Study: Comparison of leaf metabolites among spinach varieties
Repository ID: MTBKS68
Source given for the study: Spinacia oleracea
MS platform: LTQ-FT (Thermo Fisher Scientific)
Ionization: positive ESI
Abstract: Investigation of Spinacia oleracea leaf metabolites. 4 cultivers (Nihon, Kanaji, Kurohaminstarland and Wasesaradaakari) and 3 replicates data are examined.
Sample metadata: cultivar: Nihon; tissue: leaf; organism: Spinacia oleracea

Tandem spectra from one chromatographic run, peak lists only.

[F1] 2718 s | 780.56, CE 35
#Ion m/z | I(rel)
221.28 | 75
342.08 | 114
445.46 | 146
449.30 | 595
474.47 | 209
477.24 | 109
478.53 | 379
500.43 | 1000
502.41 | 601
504.38 | 173
518.49 | 706
553.42 | 122
585.30 | 119
595.54 | 146
597.59 | 136
621.47 | 146
701.35 | 203
708.39 | 116
734.51 | 265
736.40 | 137
761.09 | 94
766.22 | 130

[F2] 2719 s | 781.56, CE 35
#Ion m/z | I(rel)
283.18 | 97
329.66 | 141
391.06 | 90
442.25 | 107
451.23 | 342
485.93 | 112
500.44 | 865
501.49 | 640
502.34 | 820
504.19 | 71
504.88 | 70
518.69 | 558
519.49 | 183
520.35 | 1000
521.15 | 315
530.09 | 109
597.51 | 246
680.50 | 91
697.26 | 186
739.58 | 196
762.79 | 243
764.33 | 83

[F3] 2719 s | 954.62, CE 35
#Ion m/z | I(rel)
331.51 | 776
390.40 | 392
556.48 | 577
570.86 | 460
697.09 | 918
820.30 | 1000

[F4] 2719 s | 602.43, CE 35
#Ion m/z | I(rel)
203.23 | 39
209.18 | 50
210.13 | 42
221.14 | 178
222.16 | 123
233.24 | 40
286.16 | 36
299.64 | 39
301.48 | 53
376.31 | 51
378.27 | 43
393.38 | 43
394.36 | 103
422.33 | 35
491.41 | 65
492.37 | 189
509.33 | 73
510.39 | 305
528.45 | 48
566.34 | 187
583.61 | 130
584.39 | 1000

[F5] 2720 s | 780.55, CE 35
#Ion m/z | I(rel)
283.48 | 120
359.11 | 369
492.50 | 422
500.34 | 831
502.47 | 383
504.44 | 274
506.05 | 266
518.49 | 483
520.49 | 1000
525.54 | 212
544.18 | 435
561.67 | 276
630.70 | 135
637.53 | 283
639.16 | 607
651.78 | 454
697.58 | 72
721.23 | 107
744.55 | 321
762.55 | 205

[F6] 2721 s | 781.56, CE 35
#Ion m/z | I(rel)
313.42 | 26
341.35 | 65
363.36 | 198
465.13 | 22
480.44 | 47
500.33 | 1000
501.20 | 392
502.40 | 592
503.47 | 153
504.21 | 34
518.26 | 358
520.33 | 528
521.14 | 81
556.30 | 65
597.84 | 307
630.62 | 40
640.37 | 125
652.61 | 340
671.81 | 213
735.37 | 34
745.20 | 32
762.13 | 51

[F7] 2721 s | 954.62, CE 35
#Ion m/z | I(rel)
618.13 | 435
648.44 | 514
672.17 | 211
770.62 | 84
792.08 | 1000
864.50 | 313
878.18 | 227
927.70 | 197

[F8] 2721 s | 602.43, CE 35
#Ion m/z | I(rel)
203.28 | 46
207.24 | 46
221.11 | 151
222.28 | 100
287.35 | 38
288.40 | 39
300.42 | 34
301.24 | 33
302.34 | 36
368.25 | 39
391.17 | 33
393.32 | 86
394.29 | 99
404.45 | 39
491.50 | 67
492.45 | 177
509.33 | 87
510.35 | 268
565.66 | 34
566.42 | 101
583.49 | 153
584.43 | 1000

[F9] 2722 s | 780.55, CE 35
#Ion m/z | I(rel)
305.05 | 89
373.26 | 86
465.25 | 97
478.16 | 210
486.61 | 216
491.30 | 110
500.32 | 742
502.28 | 398
504.35 | 254
510.40 | 197
518.31 | 226
520.33 | 1000
522.36 | 102
614.21 | 98
623.44 | 89
639.09 | 274
651.39 | 268
721.01 | 189
753.58 | 91
756.73 | 322
762.74 | 714
763.85 | 166

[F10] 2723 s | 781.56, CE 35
#Ion m/z | I(rel)
422.39 | 77
451.31 | 158
482.58 | 91
500.34 | 432
501.38 | 309
502.41 | 1000
503.38 | 298
517.92 | 150
518.77 | 191
519.62 | 54
520.30 | 591
597.47 | 236
598.59 | 179
621.95 | 108
639.93 | 352
663.33 | 59
698.53 | 331
715.14 | 60
727.50 | 47
732.31 | 50
763.21 | 606
763.89 | 73

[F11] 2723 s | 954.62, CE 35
#Ion m/z | I(rel)
498.29 | 157
544.39 | 335
551.11 | 329
613.85 | 378
840.50 | 451
910.35 | 479
918.96 | 1000

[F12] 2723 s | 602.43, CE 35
#Ion m/z | I(rel)
203.16 | 34
207.09 | 43
221.19 | 164
222.12 | 76
287.29 | 70
301.23 | 56
302.32 | 38
327.20 | 32
331.12 | 36
386.25 | 33
391.38 | 49
393.34 | 73
394.28 | 94
422.44 | 39
491.56 | 76
492.44 | 182
509.36 | 88
510.38 | 234
528.37 | 43
548.44 | 41
566.39 | 130
584.33 | 1000

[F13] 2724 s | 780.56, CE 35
#Ion m/z | I(rel)
257.29 | 177
374.89 | 95
376.49 | 79
495.43 | 150
497.77 | 177
500.35 | 1000
502.49 | 423
504.31 | 324
518.23 | 94
520.26 | 856
524.08 | 66
548.32 | 520
577.49 | 195
618.59 | 354
623.09 | 173
630.41 | 164
639.52 | 541
651.27 | 204
718.27 | 135
730.27 | 674
744.18 | 465
761.54 | 233

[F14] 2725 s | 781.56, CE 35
#Ion m/z | I(rel)
336.44 | 117
376.26 | 100
500.28 | 675
501.74 | 280
502.45 | 1000
503.35 | 299
504.45 | 87
518.36 | 641
520.22 | 819
521.32 | 307
551.83 | 307
597.61 | 168
609.19 | 292
611.40 | 153
642.09 | 298
652.44 | 468
653.42 | 136
664.31 | 84
684.15 | 112
699.65 | 72
722.47 | 367
739.07 | 201

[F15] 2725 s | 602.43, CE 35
#Ion m/z | I(rel)
183.39 | 24
185.27 | 30
203.30 | 36
207.11 | 27
209.25 | 40
221.17 | 147
222.22 | 77
286.21 | 42
287.29 | 48
301.22 | 32
302.27 | 38
376.21 | 35
386.33 | 24
393.21 | 54
394.17 | 89
426.21 | 25
491.38 | 40
492.42 | 188
509.51 | 92
510.44 | 272
566.30 | 80
584.30 | 1000

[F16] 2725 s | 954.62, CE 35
#Ion m/z | I(rel)
498.48 | 357
557.42 | 131
612.38 | 312
677.53 | 399
799.82 | 1000
913.80 | 520
922.22 | 409

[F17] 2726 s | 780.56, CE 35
#Ion m/z | I(rel)
357.12 | 685
379.36 | 930
419.32 | 275
424.26 | 146
448.08 | 229
499.36 | 141
500.14 | 933
502.41 | 1000
504.32 | 521
518.40 | 480
520.58 | 378
568.31 | 195
577.20 | 239
578.68 | 270
597.22 | 333
621.44 | 192
652.00 | 223
659.41 | 194
697.47 | 293
702.20 | 292
761.06 | 144
763.34 | 156

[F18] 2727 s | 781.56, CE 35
#Ion m/z | I(rel)
283.15 | 92
441.26 | 205
442.09 | 295
443.80 | 306
500.40 | 1000
501.65 | 339
502.58 | 196
518.00 | 428
519.06 | 323
520.23 | 657
521.41 | 220
529.23 | 118
561.72 | 559
597.61 | 221
618.06 | 476
652.54 | 323
671.02 | 170
688.83 | 115
722.51 | 93
731.61 | 92
738.55 | 240
778.41 | 279

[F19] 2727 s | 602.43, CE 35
#Ion m/z | I(rel)
207.18 | 31
209.26 | 43
221.14 | 158
222.19 | 80
287.28 | 52
288.24 | 49
301.19 | 32
302.24 | 38
313.25 | 41
376.25 | 36
393.35 | 33
394.43 | 79
426.32 | 48
454.21 | 46
491.33 | 78
492.41 | 173
509.45 | 79
510.38 | 236
528.21 | 35
566.34 | 123
583.60 | 145
584.40 | 1000

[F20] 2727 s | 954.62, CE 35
#Ion m/z | I(rel)
529.97 | 504
613.64 | 1000
797.28 | 362
826.59 | 138
869.68 | 232
896.00 | 537

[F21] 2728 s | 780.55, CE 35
#Ion m/z | I(rel)
281.24 | 95
283.24 | 386
288.94 | 89
448.23 | 181
448.91 | 240
478.43 | 805
479.38 | 71
500.28 | 524
502.56 | 321
504.43 | 283
520.31 | 213
559.69 | 177
564.97 | 239
596.73 | 121
602.48 | 72
615.38 | 64
639.13 | 1000
651.49 | 372
730.46 | 212
761.13 | 288
762.50 | 333

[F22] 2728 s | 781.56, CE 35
#Ion m/z | I(rel)
451.23 | 61
478.98 | 77
500.49 | 690
501.39 | 882
502.58 | 1000
503.39 | 122
518.32 | 319
519.50 | 347
520.36 | 518
521.49 | 108
528.30 | 119
572.33 | 69
575.77 | 60
610.05 | 187
669.56 | 103
720.86 | 128
723.39 | 154
734.00 | 136
745.43 | 73
761.35 | 90
763.56 | 450
765.43 | 120

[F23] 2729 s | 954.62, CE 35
#Ion m/z | I(rel)
486.50 | 534
504.61 | 992
577.48 | 823
660.01 | 255
660.85 | 1000
840.71 | 780
861.68 | 402

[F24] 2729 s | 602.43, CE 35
#Ion m/z | I(rel)
207.27 | 56
209.29 | 42
221.18 | 170
222.21 | 78
286.63 | 44
287.26 | 44
288.31 | 45
300.94 | 67
302.37 | 45
376.21 | 56
391.30 | 40
393.25 | 80
394.33 | 130
422.44 | 50
436.29 | 49
491.31 | 45
492.40 | 247
509.28 | 87
510.33 | 320
566.53 | 162
583.55 | 172
584.33 | 1000

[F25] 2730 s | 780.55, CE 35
#Ion m/z | I(rel)
240.42 | 243
359.01 | 146
487.11 | 106
500.38 | 654
502.26 | 1000
504.29 | 462
518.10 | 264
518.74 | 302
520.31 | 725
597.21 | 180
697.55 | 295
700.59 | 80
734.82 | 65

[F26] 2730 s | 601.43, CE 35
#Ion m/z | I(rel)
203.35 | 45
207.23 | 65
209.17 | 84
221.21 | 201
223.35 | 39
277.08 | 38
287.32 | 64
300.36 | 36
301.30 | 85
313.23 | 43
367.27 | 40
375.40 | 53
377.35 | 45
385.31 | 44
393.23 | 171
421.22 | 42
425.31 | 52
491.37 | 248
509.39 | 382
527.48 | 55
565.48 | 139
583.33 | 1000

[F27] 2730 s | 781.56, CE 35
#Ion m/z | I(rel)
451.16 | 174
500.34 | 1000
501.57 | 667
502.45 | 326
503.25 | 264
505.54 | 140
518.41 | 450
519.30 | 154
520.31 | 577
521.22 | 131
524.30 | 250
535.52 | 186
553.41 | 258
598.13 | 411
617.59 | 170
619.40 | 391
646.32 | 146
651.63 | 599
720.94 | 133
736.70 | 139
737.67 | 159
763.63 | 237

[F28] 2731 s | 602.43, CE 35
#Ion m/z | I(rel)
207.14 | 27
209.22 | 29
210.20 | 41
221.14 | 198
222.18 | 95
235.56 | 29
286.10 | 50
287.19 | 67
300.23 | 36
301.24 | 31
302.35 | 38
393.35 | 67
394.34 | 130
422.33 | 43
491.36 | 37
492.47 | 132
509.34 | 107
510.32 | 301
528.34 | 29
548.40 | 43
566.43 | 104
584.21 | 1000

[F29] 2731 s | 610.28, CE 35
#Ion m/z | I(rel)
195.12 | 211
196.20 | 46
224.16 | 31
236.10 | 102
237.15 | 30
337.26 | 25
365.15 | 114
366.21 | 104
368.12 | 118
369.30 | 89
397.22 | 918
398.25 | 753
434.12 | 35
435.29 | 35
436.16 | 158
437.19 | 90
448.22 | 1000
449.21 | 798
577.27 | 149
578.24 | 266
592.18 | 58
593.24 | 29

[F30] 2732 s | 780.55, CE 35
#Ion m/z | I(rel)
261.51 | 136
282.97 | 201
361.49 | 266
396.43 | 77
441.28 | 344
446.29 | 169
479.41 | 77
500.44 | 1000
502.34 | 373
503.14 | 153
520.54 | 709
559.57 | 217
561.54 | 120
567.48 | 206
597.76 | 652
651.72 | 451
654.38 | 184
671.30 | 250
737.46 | 153
748.51 | 340
762.29 | 174
765.72 | 250

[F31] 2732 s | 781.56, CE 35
#Ion m/z | I(rel)
371.12 | 71
470.31 | 150
478.30 | 80
500.37 | 1000
501.25 | 111
502.19 | 758
502.80 | 112
503.47 | 84
504.49 | 121
518.20 | 520
519.22 | 67
520.31 | 234
521.26 | 112
598.40 | 149
619.47 | 187
653.11 | 118
678.50 | 76
723.81 | 166
737.09 | 170
740.31 | 162
762.18 | 71
763.41 | 90

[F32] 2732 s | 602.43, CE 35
#Ion m/z | I(rel)
207.33 | 79
209.26 | 48
221.04 | 169
222.29 | 90
236.28 | 32
272.48 | 31
287.25 | 80
301.36 | 55
302.29 | 37
376.46 | 33
377.27 | 34
393.29 | 55
394.10 | 111
426.18 | 41
478.44 | 33
491.75 | 73
492.46 | 211
509.55 | 113
510.34 | 312
566.33 | 126
583.12 | 32
584.39 | 1000

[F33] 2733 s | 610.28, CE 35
#Ion m/z | I(rel)
174.26 | 33
195.12 | 182
196.20 | 61
224.23 | 30
236.30 | 80
237.25 | 61
365.17 | 96
366.24 | 131
368.25 | 95
369.22 | 92
397.24 | 755
398.29 | 1000
434.17 | 24
435.26 | 38
436.18 | 121
437.23 | 120
448.25 | 898
449.22 | 979
577.23 | 103
578.30 | 370
592.32 | 51
593.33 | 35

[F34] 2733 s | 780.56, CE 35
#Ion m/z | I(rel)
282.70 | 54
298.91 | 298
427.31 | 190
478.31 | 170
479.57 | 282
500.32 | 652
502.37 | 1000
504.74 | 64
505.49 | 305
518.41 | 513
520.33 | 954
523.79 | 670
555.48 | 119
567.57 | 88
597.58 | 83
623.44 | 162
638.61 | 249
744.37 | 112
747.48 | 191
763.30 | 175

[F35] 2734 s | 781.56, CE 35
#Ion m/z | I(rel)
260.32 | 95
443.70 | 127
451.24 | 152
479.36 | 122
500.43 | 712
501.75 | 416
502.54 | 1000
503.30 | 126
506.37 | 161
518.09 | 311
519.71 | 450
520.47 | 836
521.57 | 143
541.68 | 146
623.67 | 122
651.35 | 75
652.35 | 124
680.39 | 117
697.45 | 165
734.78 | 201
745.48 | 163
763.43 | 83

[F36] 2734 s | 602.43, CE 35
#Ion m/z | I(rel)
191.16 | 58
203.40 | 35
207.19 | 34
220.63 | 56
221.27 | 166
222.23 | 153
301.24 | 52
302.30 | 62
316.32 | 37
378.56 | 54
393.30 | 44
394.26 | 50
422.43 | 43
436.30 | 39
478.34 | 44
492.30 | 191
509.35 | 87
510.34 | 332
528.36 | 34
546.19 | 36
566.38 | 134
584.33 | 1000

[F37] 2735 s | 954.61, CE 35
#Ion m/z | I(rel)
579.07 | 954
660.10 | 437
682.36 | 359
723.78 | 1000
817.57 | 508
867.70 | 712
910.49 | 556

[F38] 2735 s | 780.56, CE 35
#Ion m/z | I(rel)
351.91 | 391
353.10 | 115
369.20 | 135
379.17 | 197
419.59 | 243
478.51 | 323
500.37 | 759
502.39 | 835
504.41 | 245
518.37 | 289
520.42 | 704
571.36 | 235
591.10 | 96
597.60 | 367
600.43 | 127
651.58 | 1000
697.26 | 95
712.58 | 305
743.87 | 81
747.83 | 626
761.55 | 240
762.61 | 501

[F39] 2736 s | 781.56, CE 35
#Ion m/z | I(rel)
309.13 | 163
449.39 | 161
450.65 | 79
478.24 | 156
500.27 | 597
501.38 | 614
502.42 | 1000
503.22 | 193
518.17 | 104
519.73 | 217
520.51 | 348
521.28 | 233
581.60 | 141
597.44 | 195
696.27 | 147
706.94 | 90
721.19 | 151
722.56 | 161
763.17 | 248
764.21 | 125
766.00 | 165
770.03 | 106

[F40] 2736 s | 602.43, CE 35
#Ion m/z | I(rel)
204.19 | 35
209.26 | 41
221.25 | 191
222.26 | 96
283.51 | 45
287.24 | 48
288.33 | 35
300.29 | 36
302.18 | 64
314.14 | 43
391.17 | 34
393.25 | 53
394.39 | 107
422.38 | 46
491.35 | 61
492.29 | 203
509.22 | 58
510.35 | 245
528.33 | 38
566.37 | 114
583.52 | 156
584.39 | 1000

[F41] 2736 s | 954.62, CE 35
#Ion m/z | I(rel)
455.73 | 213
486.51 | 851
807.49 | 1000
809.62 | 143
880.73 | 423

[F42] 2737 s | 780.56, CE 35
#Ion m/z | I(rel)
267.33 | 137
359.20 | 65
377.56 | 182
401.35 | 109
439.38 | 113
478.39 | 214
479.24 | 118
500.28 | 1000
502.45 | 653
507.48 | 34
517.80 | 228
520.61 | 61
569.39 | 98
611.16 | 123
632.41 | 359
651.84 | 794
697.66 | 370
761.99 | 158

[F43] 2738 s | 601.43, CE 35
#Ion m/z | I(rel)
181.22 | 33
183.28 | 33
207.23 | 32
209.36 | 42
213.14 | 38
221.20 | 255
223.15 | 59
235.26 | 57
287.36 | 43
301.10 | 45
357.33 | 52
375.36 | 32
390.47 | 32
393.26 | 190
421.35 | 74
425.27 | 32
491.33 | 278
509.28 | 366
527.48 | 35
545.24 | 46
565.41 | 187
583.40 | 1000

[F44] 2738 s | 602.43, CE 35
#Ion m/z | I(rel)
204.20 | 28
207.12 | 33
209.31 | 29
221.21 | 166
222.19 | 81
284.29 | 31
287.26 | 56
288.18 | 29
301.33 | 80
302.26 | 38
376.30 | 39
378.20 | 28
393.24 | 67
394.22 | 79
422.37 | 31
491.51 | 80
492.42 | 175
509.32 | 61
510.37 | 283
566.45 | 158
583.57 | 95
584.35 | 1000

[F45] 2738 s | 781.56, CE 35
#Ion m/z | I(rel)
257.17 | 104
437.31 | 80
451.30 | 85
478.32 | 82
500.30 | 1000
501.45 | 186
502.27 | 305
503.35 | 379
504.40 | 145
505.68 | 112
518.31 | 157
519.24 | 77
520.23 | 466
521.02 | 215
567.37 | 79
598.51 | 71
651.91 | 165
720.32 | 120
722.59 | 159
737.04 | 84
749.24 | 107
763.48 | 256

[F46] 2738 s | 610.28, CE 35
#Ion m/z | I(rel)
195.10 | 158
196.15 | 50
224.26 | 28
236.16 | 67
237.24 | 27
365.21 | 79
366.19 | 126
367.16 | 30
368.20 | 85
369.16 | 112
380.17 | 26
397.23 | 535
398.21 | 985
436.24 | 103
437.20 | 117
448.22 | 588
449.26 | 1000
561.29 | 29
577.78 | 122
578.42 | 277
592.29 | 31
593.03 | 28

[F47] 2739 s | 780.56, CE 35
#Ion m/z | I(rel)
282.19 | 149
283.09 | 126
357.25 | 127
358.08 | 252
419.50 | 57
425.36 | 172
437.29 | 145
478.54 | 27
500.28 | 1000
502.41 | 568
504.15 | 41
505.22 | 100
520.32 | 582
528.53 | 349
597.47 | 364
630.62 | 194
638.47 | 54
652.30 | 452
690.77 | 757
697.44 | 329
761.94 | 304
762.87 | 73

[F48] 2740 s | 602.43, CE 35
#Ion m/z | I(rel)
207.31 | 42
209.29 | 43
221.18 | 150
222.24 | 122
286.34 | 37
287.36 | 49
301.27 | 66
376.05 | 55
377.66 | 33
391.27 | 34
392.39 | 40
393.34 | 58
394.34 | 89
422.31 | 39
491.32 | 48
492.43 | 263
509.22 | 66
510.32 | 324
528.38 | 37
546.53 | 33
566.48 | 95
584.25 | 1000

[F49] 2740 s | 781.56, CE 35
#Ion m/z | I(rel)
319.19 | 149
443.40 | 163
483.28 | 154
500.33 | 1000
501.21 | 180
502.37 | 799
504.68 | 158
506.28 | 260
518.23 | 582
519.66 | 299
520.31 | 947
521.24 | 396
524.91 | 222
553.25 | 228
589.30 | 116
598.43 | 183
651.63 | 156
652.69 | 214
671.37 | 394
698.21 | 119
708.03 | 124
762.55 | 427

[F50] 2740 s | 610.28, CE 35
#Ion m/z | I(rel)
174.26 | 36
195.12 | 180
196.26 | 78
224.11 | 27
236.12 | 105
237.22 | 29
337.24 | 32
365.18 | 115
366.23 | 116
368.20 | 96
369.19 | 100
397.19 | 593
398.26 | 943
435.25 | 37
436.16 | 103
437.19 | 146
448.16 | 690
449.20 | 1000
577.35 | 66
578.33 | 329
592.23 | 55
593.05 | 36

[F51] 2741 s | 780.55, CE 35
#Ion m/z | I(rel)
253.04 | 53
276.74 | 226
441.25 | 308
500.50 | 1000
502.49 | 301
504.36 | 260
505.21 | 337
507.02 | 205
517.76 | 94
520.32 | 439
583.32 | 171
597.69 | 149
600.46 | 228
639.18 | 260
697.12 | 168
712.62 | 404
722.75 | 71
743.83 | 333
744.57 | 111

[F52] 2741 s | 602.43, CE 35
#Ion m/z | I(rel)
191.21 | 29
192.11 | 26
207.32 | 30
221.18 | 140
222.11 | 114
275.07 | 29
286.13 | 29
288.34 | 27
301.13 | 40
302.25 | 35
373.97 | 34
375.05 | 36
376.31 | 53
391.33 | 34
393.18 | 58
394.37 | 77
422.36 | 33
492.32 | 187
509.34 | 84
510.30 | 266
566.45 | 139
584.38 | 1000

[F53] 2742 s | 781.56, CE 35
#Ion m/z | I(rel)
269.19 | 164
303.64 | 171
446.22 | 393
478.50 | 160
500.35 | 808
501.28 | 921
502.52 | 1000
519.27 | 549
520.15 | 533
521.44 | 245
573.49 | 154
597.61 | 154
598.42 | 278
607.36 | 250
609.41 | 206
640.10 | 321
671.09 | 426
693.50 | 324
710.99 | 125
722.44 | 154
737.66 | 138
763.49 | 669

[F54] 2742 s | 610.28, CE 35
#Ion m/z | I(rel)
174.16 | 29
195.15 | 203
196.23 | 68
224.19 | 34
236.24 | 90
237.25 | 31
337.20 | 24
365.21 | 84
366.24 | 159
368.25 | 90
369.25 | 98
380.18 | 28
397.23 | 688
398.24 | 1000
436.19 | 117
437.11 | 136
448.19 | 771
449.17 | 971
577.32 | 102
578.22 | 326
592.29 | 48
593.26 | 43

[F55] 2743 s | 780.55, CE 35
#Ion m/z | I(rel)
267.03 | 104
281.45 | 216
330.99 | 190
369.26 | 322
380.11 | 88
383.12 | 98
478.22 | 237
485.14 | 152
500.33 | 850
502.31 | 1000
505.51 | 382
518.45 | 355
520.31 | 628
597.29 | 413
651.70 | 338
652.30 | 397
658.27 | 67
671.55 | 209
697.68 | 67
718.24 | 157
748.38 | 60
762.09 | 554

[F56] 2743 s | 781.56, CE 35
#Ion m/z | I(rel)
292.42 | 80
443.55 | 175
451.40 | 82
500.38 | 1000
501.28 | 356
502.41 | 509
503.47 | 438
518.64 | 345
519.45 | 221
520.35 | 997
521.41 | 239
524.55 | 90
548.08 | 438
597.64 | 126
614.54 | 131
619.24 | 79
630.35 | 124
692.96 | 84
735.15 | 171
741.48 | 186
763.73 | 379
764.40 | 111

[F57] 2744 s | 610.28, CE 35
#Ion m/z | I(rel)
174.29 | 21
195.15 | 170
196.16 | 64
224.19 | 31
236.22 | 91
237.26 | 36
337.33 | 29
365.13 | 84
366.31 | 155
368.05 | 104
369.12 | 96
397.20 | 671
398.19 | 966
436.25 | 82
437.16 | 114
448.16 | 723
449.18 | 1000
561.22 | 40
577.34 | 97
578.26 | 357
592.40 | 40
593.34 | 41

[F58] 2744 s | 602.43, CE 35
#Ion m/z | I(rel)
207.00 | 68
221.20 | 198
222.23 | 96
287.28 | 67
300.39 | 40
301.33 | 89
302.21 | 46
338.21 | 36
385.77 | 54
391.14 | 37
393.59 | 94
394.26 | 88
478.40 | 46
491.32 | 101
492.38 | 268
509.65 | 124
510.43 | 269
528.21 | 55
548.53 | 73
566.47 | 217
583.73 | 76
584.45 | 1000

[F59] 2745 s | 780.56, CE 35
#Ion m/z | I(rel)
394.50 | 177
478.27 | 330
479.40 | 377
500.29 | 1000
501.04 | 121
502.40 | 707
504.30 | 188
505.40 | 121
518.22 | 166
520.36 | 555
527.39 | 129
638.42 | 385
652.17 | 490
660.65 | 218
678.45 | 140
687.07 | 115
697.55 | 231
735.42 | 195
761.34 | 252
762.30 | 463
763.02 | 229
765.23 | 135

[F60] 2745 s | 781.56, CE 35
#Ion m/z | I(rel)
374.23 | 88
383.15 | 81
444.10 | 106
460.54 | 125
468.97 | 146
478.12 | 144
500.43 | 777
501.35 | 227
502.42 | 1000
503.27 | 305
505.43 | 156
518.26 | 350
519.61 | 206
520.65 | 276
521.43 | 118
523.66 | 312
597.41 | 144
598.32 | 270
652.26 | 385
721.10 | 109
722.38 | 84
763.00 | 75

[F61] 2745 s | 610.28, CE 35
#Ion m/z | I(rel)
195.16 | 142
196.23 | 69
224.29 | 22
236.22 | 81
237.14 | 34
337.23 | 24
365.24 | 88
366.27 | 139
368.08 | 84
369.22 | 104
397.20 | 638
398.19 | 966
414.31 | 25
435.35 | 56
436.12 | 87
437.18 | 108
448.21 | 670
449.30 | 1000
577.34 | 76
578.28 | 348
592.31 | 45
593.29 | 56

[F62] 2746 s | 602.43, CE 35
#Ion m/z | I(rel)
195.27 | 41
209.29 | 36
221.20 | 197
222.34 | 102
237.21 | 51
259.30 | 37
287.41 | 37
301.31 | 43
358.22 | 41
376.24 | 34
393.30 | 66
394.23 | 109
404.28 | 30
426.33 | 37
428.29 | 37
450.58 | 38
491.42 | 43
492.36 | 237
509.43 | 49
510.39 | 288
566.38 | 174
584.24 | 1000

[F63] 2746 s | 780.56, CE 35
#Ion m/z | I(rel)
283.12 | 96
341.00 | 63
364.48 | 65
478.21 | 91
500.36 | 297
502.43 | 446
504.58 | 137
518.45 | 43
520.33 | 1000
548.43 | 373
551.88 | 79
583.35 | 203
597.48 | 113
652.36 | 207
657.26 | 94
697.42 | 150
724.96 | 22
761.58 | 125
762.41 | 103
765.03 | 28
